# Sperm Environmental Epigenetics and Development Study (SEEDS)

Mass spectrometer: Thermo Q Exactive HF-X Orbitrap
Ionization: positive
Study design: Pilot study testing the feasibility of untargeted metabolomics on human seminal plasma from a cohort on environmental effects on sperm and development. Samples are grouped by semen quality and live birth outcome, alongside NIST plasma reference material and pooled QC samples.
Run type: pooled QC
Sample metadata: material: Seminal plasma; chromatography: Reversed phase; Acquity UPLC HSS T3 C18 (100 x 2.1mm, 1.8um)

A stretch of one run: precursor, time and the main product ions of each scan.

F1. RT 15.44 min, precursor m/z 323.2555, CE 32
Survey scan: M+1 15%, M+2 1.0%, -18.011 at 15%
          mz  abundance %
     72.9369            3
     84.9375            2
     95.0859            1
    188.8577            1
    190.8736            6
    191.8766            1
    202.8711            1
    206.8689            3
    208.8834            8
    213.7944            1
    218.8707            3
    220.8834            2
    234.8622            1
    248.8761            1
    272.0659            1
    290.9232            1
    302.8154            1
    308.9352            7
    323.2564          100

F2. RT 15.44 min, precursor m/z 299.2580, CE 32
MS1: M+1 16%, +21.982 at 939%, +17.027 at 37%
          mz  abundance %
     55.0545           39
     57.0704           61
     67.0544           52
     69.0703           49
     71.0854           72
     81.0701          100
     83.0862           48
     86.0963           50
     95.0865           83
     97.1013           65
    107.0867           39
    109.1012           69
    141.0916           65
    141.1277           87
    184.0727           53
    213.9064           42
    214.9103           43
    216.8933           43
    253.2497           62
    253.8491           38
    254.8618           40
    255.8615           77
    271.8650           44
    283.0514           40
    285.0238           67
    285.1157           39
    290.1286           48
    299.2613           71

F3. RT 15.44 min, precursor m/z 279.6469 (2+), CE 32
          mz  abundance %
     57.0701            7
     67.0542            7
     81.0703            8
     86.0967            9
     95.0853            7
    104.1074           22
    112.9917            9
    120.5194           11
    129.5250           18
    148.5325           78
    149.0231           90
    157.5378           53
    164.5449            8
    184.0740           27
    205.0002            8
    217.0011           16
    233.0693            9
    235.0111           10
    240.0988           20
    242.6296           10
    247.0114            8
    251.9009           10
    265.0224           10
    270.6430           20
    271.1440            8
    279.6470          100
    319.1969           20
    337.2081            7

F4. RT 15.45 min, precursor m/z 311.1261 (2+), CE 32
          mz  abundance %
     80.9477            2
     95.0848            2
    109.1012            3
    142.9386           53
    225.0418            4
    311.1251          100

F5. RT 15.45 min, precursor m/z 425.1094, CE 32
          mz  abundance %
     80.9483            5
    100.1118            2
    184.0740            6
    281.1365            6
    353.1806            3
    365.1946           27
    423.2528           11
    425.1066          100

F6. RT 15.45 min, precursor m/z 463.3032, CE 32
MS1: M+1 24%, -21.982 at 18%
          mz  abundance %
     80.9483            1
     83.0102            1
    111.0420            2
    127.0368            2
    171.0634            2
    184.0737            1
    188.0684            1
    199.0956            1
    230.7566            1
    337.1649            1
    463.3038          100

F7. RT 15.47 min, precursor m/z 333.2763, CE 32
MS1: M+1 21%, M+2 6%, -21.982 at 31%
          mz  abundance %
     80.9479            2
    201.8656            1
    202.8757            2
    218.8667            5
    220.8883            3
    239.8548            1
    287.1365            3
    305.1447            2
    315.2003            1
    333.2793          100

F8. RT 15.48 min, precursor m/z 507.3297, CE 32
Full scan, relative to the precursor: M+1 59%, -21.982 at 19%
          mz  abundance %
     80.9479            1
     83.0103            1
    111.0419            1
    113.0565            1
    124.0358            1
    126.8420            1
    127.0370            2
    155.0689            2
    171.0623            2
    243.1211            1
    302.8144            1
    336.7712            1
    381.1830            1
    507.3294          100

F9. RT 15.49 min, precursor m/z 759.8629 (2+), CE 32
          mz  abundance %
    184.0736            9
    291.8036            6
    303.8055            4
    307.8020            5
    308.8097            3
    331.7964            4
    380.7390            4
    397.9045            5
    405.8745           12
    423.8829            5
    435.9224            9
    437.9225            4
    439.9154           25
    440.9158            6
    453.9308           10
    538.8683            5
    556.8820            4
    584.9052            6
    596.8948            8
    597.9031            5
    598.8908          100
    599.8916           36
    600.8918           11
    612.8906            5
    757.8676           18
    759.8688            4
    920.8401           12
    921.8381            5

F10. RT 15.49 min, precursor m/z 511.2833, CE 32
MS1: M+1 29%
          mz  abundance %
    142.9387          100
    511.2883            5

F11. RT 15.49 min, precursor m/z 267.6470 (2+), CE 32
          mz  abundance %
     57.0705            9
     81.0704           10
     86.0967           20
     95.0854           18
    104.1072           11
    106.9638           15
    109.1018           11
    112.9916           12
    120.5191           23
    124.9998           16
    129.5246           61
    138.5299           14
    148.5321           59
    157.5376           62
    181.0267           13
    184.0732           74
    220.9587           11
    238.9643            9
    240.0994           92
    258.6421           16
    267.6462           45
    285.1736           57
    286.1772           10
    295.1944           44
    303.1840           12
    313.2047          100
    314.2096           15
    331.2164           14

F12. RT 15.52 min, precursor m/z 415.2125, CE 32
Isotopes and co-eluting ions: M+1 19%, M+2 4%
          mz  abundance %
    175.0031            1
    247.0226            1
    415.2119          100

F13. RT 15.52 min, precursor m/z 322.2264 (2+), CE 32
          mz  abundance %
     57.0702           14
     67.0543            2
     69.0700            3
     71.0856           12
     81.0701            4
     85.1014            7
     95.0856            8
    103.0227            2
    109.1016            3
    112.0281           31
    112.9902            2
    123.1169            2
    131.0017           30
    149.0122            6
    180.1092            2
    217.1273           55
    217.6289           11
    223.0485           19
    267.1633           21
    268.1674            2
    285.1733           20
    285.2423            6
    286.1755            2
    303.1835            3
    322.2268          100
    341.1996            3
    359.2105           27
    360.2159            4

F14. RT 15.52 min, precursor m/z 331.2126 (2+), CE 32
          mz  abundance %
     57.0702           66
     67.0547           15
     69.0700           18
     71.0856           57
     81.0698           27
     85.1014           38
     95.0858           53
     98.9849           15
    109.1016           25
    123.1173           12
    166.9852           25
    173.0124           10
    181.0525           10
    208.9962           20
    211.2064           28
    223.0118           11
    226.1133           16
    241.0218           43
    267.1624           29
    285.1748           70
    285.2446           43
    303.1831           15
    359.1748           28
    376.1896           12
    377.1827          100
    378.1900           21
    433.2080           42
    451.2188           20

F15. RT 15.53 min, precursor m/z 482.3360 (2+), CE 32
          mz  abundance %
     69.0703           11
     71.0857           34
     81.0699           24
     83.0856            9
     85.1012           23
     95.0856           42
     97.1006           12
    109.1015           23
    111.1176           12
    123.1170           14
    166.9843           11
    208.9952           11
    211.2058           56
    212.2102            9
    226.1137           25
    241.0217           21
    285.2425          100
    286.2458           23
    301.1456           14
    331.2130           47
    331.7155           11
    359.1741           39
    375.1810           16
    376.1863           11
    377.1838           67
    378.1851           11
    433.2098           29
    451.2205           50

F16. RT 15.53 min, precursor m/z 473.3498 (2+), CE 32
          mz  abundance %
     71.0857            3
    112.0283           10
    131.0019            7
    149.0119            3
    217.1271           22
    217.6282            3
    223.0492            7
    267.1625            4
    285.1736            9
    322.2264          100
    322.7279           26
    359.2105           10
    473.3474            9

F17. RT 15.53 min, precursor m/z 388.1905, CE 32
          mz  abundance %
     55.9347           13
     71.9294            5
     72.9374           10
     89.9400            4
     90.9477            9
    102.9475            4
    105.9347            3
    112.9912            4
    113.9761            6
    115.9555            3
    128.9639            6
    129.9701            6
    131.0016            4
    133.9660            4
    151.9770            4
    267.1617           10
    268.1664           33
    285.1735           31
    286.1772          100
    300.1958            4
    303.1860            8
    304.1880           23
    342.2035           22
    356.1742            5

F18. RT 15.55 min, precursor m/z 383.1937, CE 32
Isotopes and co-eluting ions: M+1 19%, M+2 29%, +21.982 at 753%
          mz  abundance %
     80.9479          100
    182.1200            8
    184.0736           15
    215.7579           11
    292.0119           10
    302.8038            9

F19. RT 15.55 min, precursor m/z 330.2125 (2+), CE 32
          mz  abundance %
     98.9848            5
    206.0048            7
    237.1277           21
    315.1747          100

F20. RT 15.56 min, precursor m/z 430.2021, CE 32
          mz  abundance %
     80.9473           41
     86.0966           28
    184.0750           61
    311.2973           98
    318.1428           29
    371.1083           82
    413.8172           42
    415.0984          100

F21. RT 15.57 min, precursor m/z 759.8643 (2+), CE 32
          mz  abundance %
    184.0735            9
    291.8068            7
    303.8040            5
    307.8011            6
    331.7950            4
    377.8814            3
    380.7398            4
    397.9079            5
    405.8736           10
    423.8829            5
    435.9219           11
    437.9185            5
    439.9155           24
    440.9153            5
    453.9313           11
    538.8694            5
    556.8776            3
    584.9013            7
    596.8973           19
    597.9033            8
    598.8910          100
    599.8933           30
    600.8930            7
    612.8989            5
    757.8661           18
    919.8480            4
    920.8358           12
    921.8254            4

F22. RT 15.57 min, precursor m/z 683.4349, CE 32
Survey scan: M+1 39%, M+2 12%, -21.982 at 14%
          mz  abundance %
     75.9313            3
     75.9417            1
    101.0038            1
    111.0422            1
    127.0371            1
    155.0680            3
    170.8445            1
    171.0626            3
    183.1015            1
    184.0751            4
    185.0779            1
    199.0966            2
    215.0909            1
    243.1196            2
    246.1108            1
    271.1441            1
    287.1433            1
    331.1714            1
    347.1695            1
    419.2320            1
    435.2205            1
    597.3265            6
    683.4343          100

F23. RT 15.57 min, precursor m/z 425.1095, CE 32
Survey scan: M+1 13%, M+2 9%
          mz  abundance %
     80.9480            2
     86.0593            2
     86.0974            2
     92.8654            2
    166.9275            2
    184.0736            6
    252.2689            4
    266.9083            2
    281.1337            3
    365.1936           17
    408.2248            2
    421.2341            2
    423.2567            5
    425.1075          100

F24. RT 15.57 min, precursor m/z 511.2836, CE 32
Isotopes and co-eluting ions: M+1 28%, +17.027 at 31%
          mz  abundance %
    142.9387          100

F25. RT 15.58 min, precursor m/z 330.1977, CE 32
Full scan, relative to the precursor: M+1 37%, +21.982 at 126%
          mz  abundance %
     98.9846           17
    206.0082            3
    237.1271           31
    302.7594            4
    315.1742          100
    330.2008            9

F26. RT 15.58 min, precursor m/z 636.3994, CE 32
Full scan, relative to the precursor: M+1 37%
          mz  abundance %
     86.0964            8
    104.1067            4
    124.9997            5
    184.0736          100
    496.3396            4
    593.3904            8
    636.3953            5

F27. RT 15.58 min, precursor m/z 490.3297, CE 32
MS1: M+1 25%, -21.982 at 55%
          mz  abundance %
     80.9476            6
     82.9446            3
    184.0746            4
    316.2824            3
    490.3305          100

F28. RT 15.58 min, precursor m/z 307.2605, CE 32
          mz  abundance %
     67.9347           28
     80.9476           34
     81.0701           30
    109.1033           22
    201.8669           31
    202.8717           62
    203.8803           41
    204.8714           42
    218.8703           64
    220.8788          100
    221.8808           35
    222.8824           92
    233.8960           27
    248.1140           23
    278.8527           45
    302.7660           28

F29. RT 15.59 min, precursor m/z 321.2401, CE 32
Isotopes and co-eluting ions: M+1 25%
          mz  abundance %
     80.9477            3
    145.9631            2
    149.0225            6
    188.8766            3
    204.8717            5
    205.8802            2
    206.8883            5
    220.8721            2
    221.8834            2
    222.8820            5
    302.7975            3
    306.9413            5
    321.2440          100

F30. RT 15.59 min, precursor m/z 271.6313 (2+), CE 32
          mz  abundance %
     52.7021           11
     57.0703           21
     66.1597           13
     81.0709           13
     97.2424           13
    120.0517           13
    136.9300           21
    198.8808           15
    200.8850           18
    210.9686           28
    213.9398           17
    214.9120           15
    215.9570           20
    216.8822           14
    218.8891           38
    224.9515           30
    234.4566           17
    238.9684           21
    244.2634           21
    254.2486           14
    257.0364           21
    299.8585           13
    302.7920           17
    345.2072           69
    407.8333           12
    481.2016          100
    499.2130           41
    500.2293           17
